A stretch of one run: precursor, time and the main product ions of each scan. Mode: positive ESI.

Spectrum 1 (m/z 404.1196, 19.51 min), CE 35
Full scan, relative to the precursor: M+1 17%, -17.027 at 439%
145.131 62
177.042 999
201.136 51
202.192 131
230.289 37
289.948 120
291.024 295
317.842 32
319.031 39
329.819 149
330.944 126
348.923 83
361.034 55
362.032 224
376.043 122
386.337 97
387.181 59

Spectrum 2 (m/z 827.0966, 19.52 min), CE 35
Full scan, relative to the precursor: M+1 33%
290.945 30
405.013 261
420.995 42
422.869 417
424.975 181
438.964 30
440.257 68
441.043 412
442.961 59
458.962 49
578.718 35
580.992 41
596.803 384
598.843 214
602.755 47
614.333 175
614.972 384
616.040 72
616.889 539
621.089 52
631.809 40
632.822 194
633.978 30
634.840 211
646.346 35
647.185 33
754.646 42
772.120 52
772.935 314
790.003 153
790.787 999
795.083 43
807.870 185
808.786 931

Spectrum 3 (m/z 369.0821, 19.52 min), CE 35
145.089 115
177.081 999
207.207 128
225.161 101
327.264 52
333.194 69
351.077 342

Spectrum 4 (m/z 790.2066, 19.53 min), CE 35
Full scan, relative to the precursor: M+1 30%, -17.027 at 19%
223.046 176
368.796 106
372.380 205
403.128 282
404.300 429
425.925 91
430.201 208
432.232 98
442.339 110
448.210 112
482.019 85
533.133 114
550.372 99
579.216 351
580.804 190
593.956 147
596.161 120
597.449 138
621.750 295
627.267 289
628.302 185
657.048 145
664.595 82
671.319 121
684.231 126
700.319 161
701.780 135
714.984 99
727.295 106
739.971 124
745.601 276
753.882 999
758.489 93
763.335 278
771.806 365
772.451 446

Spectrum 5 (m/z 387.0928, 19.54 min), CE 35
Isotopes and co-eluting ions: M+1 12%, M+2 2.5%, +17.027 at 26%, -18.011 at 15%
177.068 52
207.172 209
225.192 519
333.195 124
351.225 525
369.096 999
372.053 32

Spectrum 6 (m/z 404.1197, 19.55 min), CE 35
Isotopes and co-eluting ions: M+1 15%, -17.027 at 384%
145.114 100
177.018 999
201.115 53
202.198 93
229.214 36
230.139 75
277.083 36
289.996 97
291.027 128
330.078 95
331.149 84
361.093 37
362.080 260
368.748 34
375.897 64
376.992 65
386.137 109

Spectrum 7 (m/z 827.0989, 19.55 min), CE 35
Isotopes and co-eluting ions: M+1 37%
404.892 205
421.171 36
422.965 347
425.101 153
440.921 498
442.951 48
578.881 71
581.006 49
596.256 44
596.952 257
598.848 190
602.806 37
614.241 85
614.866 313
616.026 57
616.882 436
620.817 30
632.830 144
633.859 33
634.862 250
754.644 60
772.683 357
790.822 999
808.032 70
808.800 813

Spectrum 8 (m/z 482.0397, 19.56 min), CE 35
319.084 79
379.055 124
422.933 149
435.892 42
440.884 999
445.829 38
463.311 74
464.000 225

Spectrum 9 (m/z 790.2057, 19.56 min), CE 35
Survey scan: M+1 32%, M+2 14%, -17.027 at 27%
239.077 86
315.040 91
363.225 86
372.120 87
386.122 74
403.141 207
423.811 76
430.022 44
431.016 60
433.895 65
444.050 69
466.235 45
479.711 95
539.832 56
564.239 87
567.456 80
590.016 42
592.282 101
598.085 82
603.082 72
604.049 115
627.122 271
628.166 46
651.458 52
652.086 52
657.043 73
669.558 136
670.527 113
686.438 126
690.184 93
715.758 88
738.824 41
753.977 255
757.141 57
772.010 999
773.304 49

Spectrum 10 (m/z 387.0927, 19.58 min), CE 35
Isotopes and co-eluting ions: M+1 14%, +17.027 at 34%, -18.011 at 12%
155.176 41
166.981 34
177.125 247
207.240 217
225.227 627
333.149 132
351.125 608
354.099 105
355.924 86
369.053 999
372.074 199

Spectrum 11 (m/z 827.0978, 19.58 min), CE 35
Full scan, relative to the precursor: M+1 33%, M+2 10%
291.035 38
405.007 280
421.073 39
422.947 376
425.056 137
439.070 56
441.028 555
442.818 90
459.006 34
578.849 48
580.987 45
596.788 312
598.105 54
598.880 190
614.874 415
616.725 611
633.007 132
634.055 38
634.966 272
754.969 59
772.776 286
790.732 999
808.177 109
808.954 947

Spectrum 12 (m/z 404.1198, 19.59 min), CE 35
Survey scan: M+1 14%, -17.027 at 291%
145.065 33
177.125 999
201.225 77
202.149 298
228.832 36
230.192 182
232.989 31
248.942 75
275.988 37
277.017 75
286.234 53
288.893 37
290.005 434
291.025 696
305.180 64
319.023 125
323.661 43
329.913 355
331.017 442
348.238 88
349.093 85
358.224 37
359.053 34
359.976 45
361.108 32
362.070 601
369.135 56
376.028 200
376.988 380
381.897 33
386.124 218
387.174 62
390.118 45

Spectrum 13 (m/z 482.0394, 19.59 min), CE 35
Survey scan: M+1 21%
300.131 30
319.123 77
379.007 118
422.961 134
435.911 84
440.853 999
445.733 73
458.377 46
463.217 81
463.898 287

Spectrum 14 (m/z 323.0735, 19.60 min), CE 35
105.058 56
152.018 481
194.011 999
249.096 43
306.034 90

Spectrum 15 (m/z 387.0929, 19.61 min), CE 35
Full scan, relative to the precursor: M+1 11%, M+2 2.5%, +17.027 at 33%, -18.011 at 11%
177.137 285
195.052 75
207.251 334
225.171 999
327.080 34
333.154 88
339.033 97
340.067 75
341.232 100
351.124 891
354.093 337
355.143 58
356.017 172
368.359 137
369.139 926
370.430 64
371.299 68
372.001 494
378.059 32

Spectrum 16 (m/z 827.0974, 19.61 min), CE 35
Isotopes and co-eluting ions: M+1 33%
309.019 32
405.039 293
421.106 33
422.975 309
425.131 67
440.001 109
440.991 565
442.543 57
443.207 66
581.072 69
596.775 280
598.962 218
614.722 460
616.022 175
616.977 456
632.889 123
634.006 79
634.928 206
753.069 49
754.540 42
772.466 180
773.138 97
790.250 284
790.941 796
807.720 71
808.836 999

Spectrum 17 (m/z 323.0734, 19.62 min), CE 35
105.103 56
151.956 489
194.004 999
249.162 46
306.109 86

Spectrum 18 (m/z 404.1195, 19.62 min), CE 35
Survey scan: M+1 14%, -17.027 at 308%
145.138 76
177.146 999
290.121 36
290.986 56
330.014 34
331.054 51
362.137 56
368.854 41
385.392 33

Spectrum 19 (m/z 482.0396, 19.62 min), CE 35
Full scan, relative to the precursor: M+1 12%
319.147 30
378.928 90
423.014 105
435.929 57
439.992 72
441.038 999
445.876 70
463.255 80
463.953 180

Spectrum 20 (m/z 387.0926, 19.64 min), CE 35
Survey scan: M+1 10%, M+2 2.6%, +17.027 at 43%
125.004 54
155.134 219
165.121 64
167.197 52
177.158 174
194.111 30
207.115 216
211.139 35
225.204 999
231.150 39
238.802 48
257.958 75
338.285 35
339.129 109
340.021 122
343.174 36
351.166 458
354.032 480
355.177 131
355.939 433
359.107 41
367.856 78
369.024 694
371.050 118
372.036 624

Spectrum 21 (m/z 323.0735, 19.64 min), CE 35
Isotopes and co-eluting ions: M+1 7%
105.054 61
151.991 506
193.973 999
249.100 51
306.100 89

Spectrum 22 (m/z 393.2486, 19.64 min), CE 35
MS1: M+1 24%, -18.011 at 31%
271.319 31
347.016 70
351.836 34
360.100 34
365.296 37
375.231 999

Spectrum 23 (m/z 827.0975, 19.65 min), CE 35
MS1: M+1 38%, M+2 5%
290.859 38
405.000 234
420.979 43
422.059 77
422.964 359
425.165 135
439.038 41
440.158 150
441.064 526
457.916 34
458.954 93
578.763 97
581.001 34
596.839 292
598.165 39
598.979 241
614.088 106
614.891 348
616.064 142
616.969 582
631.657 86
632.858 219
634.159 94
634.871 266
752.937 57
754.643 49
772.230 110
772.965 329
789.800 184
790.820 999
808.223 410
808.887 938

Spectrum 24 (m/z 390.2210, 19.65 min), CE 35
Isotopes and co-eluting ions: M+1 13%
150.115 86
191.213 113
209.093 515
210.189 999
226.966 347
228.040 673
269.200 30
307.885 120
321.883 36
344.160 54
346.090 45
372.179 398
375.010 39

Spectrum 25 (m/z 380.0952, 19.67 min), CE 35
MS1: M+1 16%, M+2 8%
188.052 51
251.047 999
305.033 85
311.900 500

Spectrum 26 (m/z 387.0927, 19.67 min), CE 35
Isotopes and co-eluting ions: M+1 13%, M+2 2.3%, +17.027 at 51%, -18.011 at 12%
145.097 40
146.057 34
155.108 131
167.118 34
177.043 129
179.033 51
195.024 107
207.007 89
225.095 999
233.005 61
259.067 34
321.086 77
324.961 109
326.745 62
330.121 63
333.106 55
339.134 32
339.997 139
341.131 82
342.422 57
343.065 58
350.942 433
351.949 61
353.977 332
355.287 149
356.031 159
356.881 69
359.008 110
369.125 468
372.075 199

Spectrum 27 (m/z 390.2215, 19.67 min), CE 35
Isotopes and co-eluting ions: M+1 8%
149.080 109
150.102 110
209.080 559
210.093 927
227.055 515
228.099 999
308.100 81
344.156 33
349.229 32
353.835 54
371.425 49
372.103 397

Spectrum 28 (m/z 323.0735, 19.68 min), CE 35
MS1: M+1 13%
104.983 51
152.049 472
193.969 999
249.086 46
306.118 103

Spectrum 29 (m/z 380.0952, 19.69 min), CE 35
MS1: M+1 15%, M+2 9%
188.156 55
251.085 999
305.068 82
312.002 164

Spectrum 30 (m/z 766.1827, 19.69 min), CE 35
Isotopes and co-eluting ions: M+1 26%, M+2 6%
296.302 119
297.201 140
346.245 122
388.222 451
393.696 135
422.117 552
436.443 155
442.276 111
443.418 171
449.190 148
450.304 207
451.269 999
452.343 254
455.894 174
461.773 166
482.005 160
526.744 135
541.194 170
555.269 263
559.003 160
568.040 166
580.812 216
584.186 271
585.308 300
595.504 115
602.864 330
626.301 227
637.185 136
720.308 201
721.887 118
729.924 124
734.378 440
735.456 264
747.203 260
748.174 969
749.023 320

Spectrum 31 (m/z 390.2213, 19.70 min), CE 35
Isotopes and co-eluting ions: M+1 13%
149.093 40
150.161 59
191.109 127
192.221 241
209.025 484
210.107 999
227.035 454
228.150 675
268.997 32
308.075 75
346.015 46
354.115 42
362.189 47
371.209 122
372.116 463
374.986 57

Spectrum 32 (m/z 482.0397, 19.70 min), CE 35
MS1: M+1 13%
300.994 37
319.297 44
378.982 126
417.876 83
423.030 163
435.400 32
436.062 242
440.467 286
441.069 999
445.387 38
446.239 48
453.954 34
458.711 41
463.197 105
464.007 441

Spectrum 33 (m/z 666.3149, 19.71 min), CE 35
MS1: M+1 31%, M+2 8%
270.233 37
288.202 86
306.192 999
331.100 41

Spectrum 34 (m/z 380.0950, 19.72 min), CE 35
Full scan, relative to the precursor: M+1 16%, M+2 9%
188.088 57
251.013 999
305.013 87
312.057 67

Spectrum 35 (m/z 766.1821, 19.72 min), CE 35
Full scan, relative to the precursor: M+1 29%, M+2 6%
253.287 142
263.108 149
287.073 140
313.174 393
322.052 164
337.251 300
380.353 151
409.301 179
439.180 423
450.205 159
451.483 999
452.455 112
457.796 190
462.022 213
488.306 355
507.174 161
522.741 242
538.167 426
554.342 229
555.499 359
556.373 508
594.019 131
603.412 270
604.340 142
644.975 265
651.565 143
659.997 133
701.128 182
701.853 109
723.080 405
729.705 396
734.332 582
737.149 502
741.093 325
747.498 810
748.320 484

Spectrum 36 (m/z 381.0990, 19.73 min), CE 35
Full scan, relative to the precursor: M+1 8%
177.050 30
188.062 39
189.052 44
251.060 614
252.053 999
306.048 103
312.965 72

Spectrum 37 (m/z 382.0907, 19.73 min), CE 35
190.033 50
251.077 162
252.089 233
253.038 999
307.113 93
313.968 68

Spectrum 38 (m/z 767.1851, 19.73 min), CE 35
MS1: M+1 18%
308.292 100
351.190 75
428.992 99
439.135 180
442.931 77
450.331 96
452.344 127
459.964 78
471.327 92
537.187 142
538.589 75
555.406 189
556.701 150
567.076 84
574.764 167
586.911 176
604.548 213
605.374 321
608.775 75
620.543 114
639.150 78
675.315 139
676.304 90
697.303 91
703.204 216
714.026 83
721.063 188
727.810 188
730.845 85
731.453 617
733.831 189
735.373 75
743.111 901
746.293 174
748.198 271
749.052 999

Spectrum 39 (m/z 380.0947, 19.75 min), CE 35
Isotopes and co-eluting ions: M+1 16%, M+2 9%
188.123 58
234.013 31
251.050 999
305.041 94
312.043 30

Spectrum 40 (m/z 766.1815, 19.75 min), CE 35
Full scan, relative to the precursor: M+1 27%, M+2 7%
278.194 159
322.165 153
327.378 180
380.318 164
384.297 116
416.127 199
439.914 140
450.332 191
451.268 288
517.432 196
540.256 105
557.280 105
572.128 111
573.996 211
586.175 163
601.194 214
603.494 248
604.335 510
609.547 182
635.750 154
652.275 168
673.803 147
674.625 104
689.564 212
701.362 307
705.823 635
713.232 365
722.244 250
724.300 147
729.396 141
733.150 719
734.398 139
747.227 553
748.447 999
752.488 624
753.735 128

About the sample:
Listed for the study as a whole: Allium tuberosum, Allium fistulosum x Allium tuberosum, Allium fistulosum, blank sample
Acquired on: LTQ-FT (Thermo Fisher Scientific)
Sample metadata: organism: Allium tuberosum; tissue: leaf; cultivar: Kinumidori
Data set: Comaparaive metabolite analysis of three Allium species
